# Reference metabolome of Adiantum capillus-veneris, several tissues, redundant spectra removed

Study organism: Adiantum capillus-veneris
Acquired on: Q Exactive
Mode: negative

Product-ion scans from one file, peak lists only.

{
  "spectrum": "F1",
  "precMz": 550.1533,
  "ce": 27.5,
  "mz": [57.9756, 59.0138, 61.9883, 71.0137, 73.0295, 79.9573, 80.9650, 85.0295, 87.0089, 96.9601, 101.0245, 113.0245, 138.9706, 150.9705, 241.0023, 256.9974, 313.0599, 330.0862, 331.0902, 355.0828, 372.0420, 397.1284, 398.1319, 431.1160, 432.1183, 449.1230, 550.1526],
  "intensity": [5, 4, 2, 3, 1, 7, 5, 1, 1, 76, 4, 2, 6, 2, 25, 2, 29, 75, 2, 2, 13, 43, 2, 100, 6, 1, 10]
}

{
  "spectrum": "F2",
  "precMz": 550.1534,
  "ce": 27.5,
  "mz": [57.9756, 59.0137, 61.9882, 71.0138, 79.9573, 80.9652, 85.0297, 87.0089, 96.9601, 101.0244, 113.0245, 135.0451, 137.9628, 138.9707, 150.9708, 241.0024, 256.9976, 313.0598, 330.0862, 331.0897, 355.0809, 372.0427, 397.1284, 398.1318, 431.1160, 432.1187, 449.1231, 550.1531],
  "intensity": [6, 7, 3, 4, 9, 5, 2, 1, 87, 4, 2, 1, 1, 5, 2, 28, 2, 31, 72, 3, 2, 12, 41, 2, 100, 5, 1, 10]
}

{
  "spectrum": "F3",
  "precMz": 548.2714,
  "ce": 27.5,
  "mz": [59.0138, 61.9883],
  "intensity": [1, 100]
}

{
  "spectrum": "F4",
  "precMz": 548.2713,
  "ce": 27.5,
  "mz": [61.9883, 69.2914],
  "intensity": [100, 1]
}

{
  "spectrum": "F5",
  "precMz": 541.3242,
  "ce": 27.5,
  "mz": [59.0137, 60.9930, 88.9881, 89.0244],
  "intensity": [4, 16, 100, 5]
}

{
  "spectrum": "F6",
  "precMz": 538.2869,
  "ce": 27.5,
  "mz": [59.0138, 61.9883, 71.0138],
  "intensity": [7, 100, 2]
}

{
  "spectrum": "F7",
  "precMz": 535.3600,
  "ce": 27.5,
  "mz": [59.0138, 61.9883],
  "intensity": [2, 100]
}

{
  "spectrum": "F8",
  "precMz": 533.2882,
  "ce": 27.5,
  "mz": [59.0137, 61.9883, 78.9591, 110.9852, 165.1287, 167.0114, 181.1232, 185.0221, 199.1339, 279.1956, 347.2595, 365.2694, 366.2738, 533.2893],
  "intensity": [4, 1, 8, 5, 2, 2, 1, 5, 22, 5, 6, 100, 7, 16]
}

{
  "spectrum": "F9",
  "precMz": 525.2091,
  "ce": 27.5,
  "mz": [61.9883, 300.1612, 301.1644, 302.1671],
  "intensity": [100, 2, 1, 1]
}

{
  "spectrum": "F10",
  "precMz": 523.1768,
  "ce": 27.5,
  "mz": [61.9883, 71.0138, 78.9590, 99.9258, 110.9853, 115.9208, 116.9286, 150.9802, 155.9518, 164.9958, 178.8843, 179.8921, 180.9005, 193.9076, 194.8789, 194.9157, 196.8948, 236.9263, 248.9263, 249.9338, 250.9423, 255.2328, 266.9366, 355.1613, 411.1845, 475.1547, 505.1666, 523.1768],
  "intensity": [3, 1, 68, 16, 12, 29, 16, 1, 2, 2, 17, 37, 11, 43, 1, 21, 43, 2, 4, 4, 2, 8, 4, 1, 7, 3, 2, 100]
}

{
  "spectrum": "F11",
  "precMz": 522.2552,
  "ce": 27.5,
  "mz": [59.0138, 61.9883, 71.0138, 101.0247],
  "intensity": [6, 100, 2, 1]
}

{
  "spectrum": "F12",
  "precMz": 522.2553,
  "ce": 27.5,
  "mz": [59.0138, 61.9883],
  "intensity": [2, 100]
}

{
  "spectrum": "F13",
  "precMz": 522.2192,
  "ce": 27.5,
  "mz": [59.0138, 61.9883, 96.9599, 522.2116],
  "intensity": [1, 100, 1, 1]
}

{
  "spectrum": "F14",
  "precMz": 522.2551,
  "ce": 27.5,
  "mz": [59.0138, 61.9883],
  "intensity": [2, 100]
}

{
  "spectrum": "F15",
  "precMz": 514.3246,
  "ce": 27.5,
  "mz": [61.9883],
  "intensity": [100]
}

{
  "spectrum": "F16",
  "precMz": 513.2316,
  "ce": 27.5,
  "mz": [57.9546, 59.0137, 61.9882, 68.9957, 71.0137, 101.0244, 112.9856, 113.0248, 120.1148, 121.0658, 149.0125, 267.8342],
  "intensity": [2, 25, 5, 90, 5, 3, 100, 4, 2, 2, 2, 2]
}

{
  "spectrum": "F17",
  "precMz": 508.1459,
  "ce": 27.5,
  "mz": [59.0138, 61.9883, 71.0139, 73.0295, 78.9591, 85.0297, 101.0245, 113.0245, 135.0452, 194.8332, 311.0936, 326.1146, 341.1392, 392.2485, 439.5012, 487.2549],
  "intensity": [8, 100, 4, 2, 2, 1, 3, 1, 4, 1, 2, 2, 4, 1, 1, 2]
}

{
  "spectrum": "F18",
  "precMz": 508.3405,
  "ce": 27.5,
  "mz": [57.0343, 61.9883, 69.9695, 78.9591, 83.0138, 101.0242, 134.8567, 152.0189, 152.9958, 157.0506, 175.0607, 237.9912, 255.2328, 256.2350, 258.0115, 280.2351, 413.2905, 414.2920, 458.3466, 505.3506],
  "intensity": [3, 9, 3, 4, 44, 4, 2, 2, 2, 25, 5, 2, 100, 7, 2, 5, 52, 4, 5, 2]
}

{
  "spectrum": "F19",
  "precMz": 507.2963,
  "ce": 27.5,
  "mz": [59.0137, 78.9590, 96.9695, 117.0348, 132.0216, 133.0297, 134.0373, 135.0454, 137.0247, 152.9960, 161.0245, 162.0284, 171.0065, 179.0352, 227.0330, 245.0416, 271.1999, 271.2270, 279.2328, 280.2365, 281.2490, 282.2524, 347.2589, 371.2615, 415.2491, 416.2542, 433.2596, 507.2924],
  "intensity": [3, 16, 2, 2, 1, 25, 6, 18, 4, 23, 100, 3, 1, 6, 5, 2, 1, 9, 87, 4, 6, 14, 9, 1, 45, 4, 14, 94]
}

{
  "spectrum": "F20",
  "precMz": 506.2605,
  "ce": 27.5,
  "mz": [59.0138, 61.9883],
  "intensity": [3, 100]
}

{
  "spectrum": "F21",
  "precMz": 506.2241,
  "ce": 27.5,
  "mz": [59.0136, 61.9883],
  "intensity": [2, 100]
}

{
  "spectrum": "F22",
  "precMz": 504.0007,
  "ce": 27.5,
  "mz": [59.0138, 60.0171, 61.9883, 174.9927, 201.0254, 202.0272, 203.0227, 204.0001, 204.0279, 217.0027, 218.0065, 219.0069, 219.9774, 220.9971, 359.0160, 360.0164, 361.0137, 361.9868, 363.0068],
  "intensity": [25, 1, 100, 5, 3, 4, 3, 6, 1, 21, 7, 2, 50, 1, 1, 7, 7, 19, 1]
}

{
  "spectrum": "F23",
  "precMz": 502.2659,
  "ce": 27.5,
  "mz": [59.0138, 61.9883, 78.9591, 152.9954, 275.2386, 305.2485],
  "intensity": [1, 100, 5, 1, 1, 6]
}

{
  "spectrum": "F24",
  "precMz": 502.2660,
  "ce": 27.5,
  "mz": [59.0137, 61.9883, 78.9591, 152.9963, 171.0071, 196.0377, 305.2486],
  "intensity": [2, 100, 7, 1, 1, 1, 9]
}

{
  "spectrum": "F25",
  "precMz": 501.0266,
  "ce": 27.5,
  "mz": [59.0138, 132.9823, 157.0352, 159.0151, 174.9924, 201.0255, 202.0266, 217.0029, 218.0063, 343.0370, 359.0146, 360.0164],
  "intensity": [78, 1, 4, 1, 21, 36, 2, 100, 2, 3, 66, 5]
}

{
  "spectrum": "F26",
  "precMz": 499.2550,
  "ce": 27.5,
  "mz": [59.0138],
  "intensity": [100]
}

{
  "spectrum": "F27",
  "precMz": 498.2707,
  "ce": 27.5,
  "mz": [61.9883, 133.0294, 134.0368, 135.0453, 137.0244, 161.0239, 179.0348, 435.2750, 436.2772],
  "intensity": [100, 2, 1, 5, 1, 2, 3, 22, 2]
}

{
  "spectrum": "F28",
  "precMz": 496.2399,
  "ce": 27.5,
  "mz": [59.0137, 61.9883],
  "intensity": [1, 100]
}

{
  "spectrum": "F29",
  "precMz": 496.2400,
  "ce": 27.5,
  "mz": [61.9883, 69.2200],
  "intensity": [100, 3]
}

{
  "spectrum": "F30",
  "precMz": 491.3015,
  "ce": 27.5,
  "mz": [59.0138, 119.0503, 120.0536, 145.0295, 163.0401, 164.0432, 253.0921, 255.2328, 491.2986],
  "intensity": [2, 100, 2, 2, 90, 2, 2, 16, 7]
}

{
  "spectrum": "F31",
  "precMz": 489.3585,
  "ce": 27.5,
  "mz": [59.0138, 60.9932, 69.0346, 71.0139, 95.0503, 137.0973, 139.1130, 140.1157, 231.1747, 237.1485, 239.1649, 245.1910, 273.2195, 287.2379, 369.2785, 385.3116, 403.4741, 409.3452, 427.3580, 428.3632, 429.3005, 445.3714, 455.0891, 459.3476, 471.3470, 489.3640],
  "intensity": [14, 1, 2, 1, 4, 10, 44, 1, 2, 1, 5, 2, 1, 1, 1, 2, 1, 3, 54, 6, 8, 3, 1, 2, 3, 100]
}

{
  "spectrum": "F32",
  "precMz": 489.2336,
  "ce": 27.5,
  "mz": [59.0138, 135.0456, 183.0119],
  "intensity": [100, 1, 2]
}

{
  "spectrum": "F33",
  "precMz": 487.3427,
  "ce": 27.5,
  "mz": [487.3426],
  "intensity": [100]
}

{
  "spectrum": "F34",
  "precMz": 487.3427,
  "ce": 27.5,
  "mz": [69.1516, 110.9848, 319.2282, 487.3428],
  "intensity": [3, 1, 1, 100]
}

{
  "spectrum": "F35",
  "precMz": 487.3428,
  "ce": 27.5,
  "mz": [487.3426],
  "intensity": [100]
}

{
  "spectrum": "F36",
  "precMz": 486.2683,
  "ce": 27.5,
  "mz": [70.0780, 80.9651, 88.0404, 135.0449, 147.0816, 149.0973, 163.1127, 187.1129, 280.1471, 309.2223, 337.2172, 338.2206, 443.3542, 486.2686],
  "intensity": [1, 1, 56, 1, 2, 1, 3, 2, 2, 2, 100, 10, 2, 13]
}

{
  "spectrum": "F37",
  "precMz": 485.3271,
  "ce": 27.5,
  "mz": [59.0138, 485.3271],
  "intensity": [1, 100]
}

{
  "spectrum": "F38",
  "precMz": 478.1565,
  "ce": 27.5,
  "mz": [59.0138, 61.9883, 69.4441],
  "intensity": [1, 100, 2]
}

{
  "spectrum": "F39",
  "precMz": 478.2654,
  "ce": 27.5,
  "mz": [61.9883, 70.5289],
  "intensity": [100, 2]
}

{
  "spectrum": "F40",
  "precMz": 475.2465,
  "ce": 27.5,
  "mz": [59.0138, 71.0138, 152.9960, 254.0583, 255.0668, 277.2170, 394.1640, 395.1860],
  "intensity": [100, 34, 32, 75, 61, 48, 37, 77]
}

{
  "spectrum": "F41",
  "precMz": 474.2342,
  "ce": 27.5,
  "mz": [59.0137, 61.9883, 78.9590, 96.9694, 133.0293, 134.0377, 135.0449, 137.0241, 152.9958, 161.0246, 165.9723, 171.0063, 178.0270, 179.0348, 181.8211, 277.2177],
  "intensity": [11, 100, 79, 7, 11, 4, 25, 4, 19, 27, 3, 9, 3, 11, 3, 19]
}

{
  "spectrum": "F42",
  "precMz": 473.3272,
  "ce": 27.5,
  "mz": [70.0255, 87.0450, 205.1600, 232.7425, 278.7351, 313.2516, 329.2833, 343.3000, 357.3803, 385.3476, 386.3500, 401.3388, 411.3606, 429.3361, 430.3395, 455.3509, 456.3529, 457.2490, 473.3243],
  "intensity": [5, 7, 9, 1, 1, 5, 2, 2, 1, 69, 10, 4, 4, 71, 9, 9, 1, 3, 100]
}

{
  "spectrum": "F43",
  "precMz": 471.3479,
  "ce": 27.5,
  "mz": [471.3478],
  "intensity": [100]
}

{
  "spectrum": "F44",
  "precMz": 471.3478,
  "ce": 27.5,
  "mz": [471.3479],
  "intensity": [100]
}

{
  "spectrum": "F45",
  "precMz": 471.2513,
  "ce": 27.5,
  "mz": [59.0138, 78.9590, 110.9853, 167.0116, 185.0219, 205.1954, 259.2427, 303.2327, 304.2358, 471.2509],
  "intensity": [5, 11, 8, 4, 7, 2, 6, 100, 9, 7]
}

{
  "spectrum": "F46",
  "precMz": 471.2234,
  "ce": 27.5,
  "mz": [59.0138, 71.0138, 73.0295, 83.0139, 85.0295, 101.0244, 113.0249, 135.0456, 150.0563, 161.0460, 179.1084, 227.0674, 399.1777],
  "intensity": [100, 5, 3, 1, 1, 4, 2, 1, 1, 1, 1, 2, 1]
}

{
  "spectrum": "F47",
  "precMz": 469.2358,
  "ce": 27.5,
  "mz": [59.0138, 71.0791, 78.9591, 110.9851, 126.1335, 135.1179, 152.9958, 167.0117, 185.0218, 203.1802, 257.2271, 258.2315, 301.2171, 302.2213, 311.1679, 357.0210, 389.2158, 423.7109, 469.2382],
  "intensity": [7, 2, 17, 13, 1, 1, 2, 4, 12, 2, 19, 3, 100, 8, 3, 2, 1, 2, 7]
}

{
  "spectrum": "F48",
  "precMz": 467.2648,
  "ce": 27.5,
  "mz": [59.0138, 71.0138, 73.0297, 85.0294, 88.9881, 89.0245, 101.0247, 113.0248, 130.0874, 135.0298, 189.0931, 190.0750, 202.0641, 231.1024, 232.0857, 286.0966],
  "intensity": [100, 3, 1, 1, 1, 2, 1, 2, 3, 1, 1, 1, 1, 5, 2, 1]
}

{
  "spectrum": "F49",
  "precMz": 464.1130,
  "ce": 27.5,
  "mz": [59.0138, 61.9884, 120.0126, 122.0610, 132.0454, 148.0768, 182.0611, 183.0687, 196.0763, 199.0877, 210.0920, 211.0874, 212.1081, 213.1024, 225.0670, 226.0747, 227.0815, 239.0822, 240.0903, 253.0994, 255.1138, 256.1167, 281.0934, 299.1036, 300.1070, 343.0932, 344.0963, 464.1138],
  "intensity": [2, 3, 7, 2, 3, 1, 5, 1, 1, 2, 2, 1, 44, 7, 6, 10, 2, 3, 6, 1, 77, 6, 3, 22, 1, 100, 8, 9]
}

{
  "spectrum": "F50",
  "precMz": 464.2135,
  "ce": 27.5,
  "mz": [59.0138, 61.9883, 71.0139],
  "intensity": [6, 100, 2]
}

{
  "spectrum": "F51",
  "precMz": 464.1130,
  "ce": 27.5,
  "mz": [59.0138, 120.0125, 122.0611, 132.0454, 133.0141, 170.0972, 182.0612, 183.0688, 196.0768, 197.0848, 210.0924, 212.1082, 213.1024, 225.0668, 226.0745, 227.0811, 239.0818, 240.0906, 253.0975, 255.1138, 256.1172, 281.0931, 299.1035, 300.1071, 343.0932, 344.0968, 377.0804, 464.1127],
  "intensity": [1, 6, 3, 2, 2, 1, 5, 2, 2, 2, 3, 44, 6, 7, 11, 2, 4, 8, 1, 81, 6, 4, 17, 2, 100, 8, 1, 26]
}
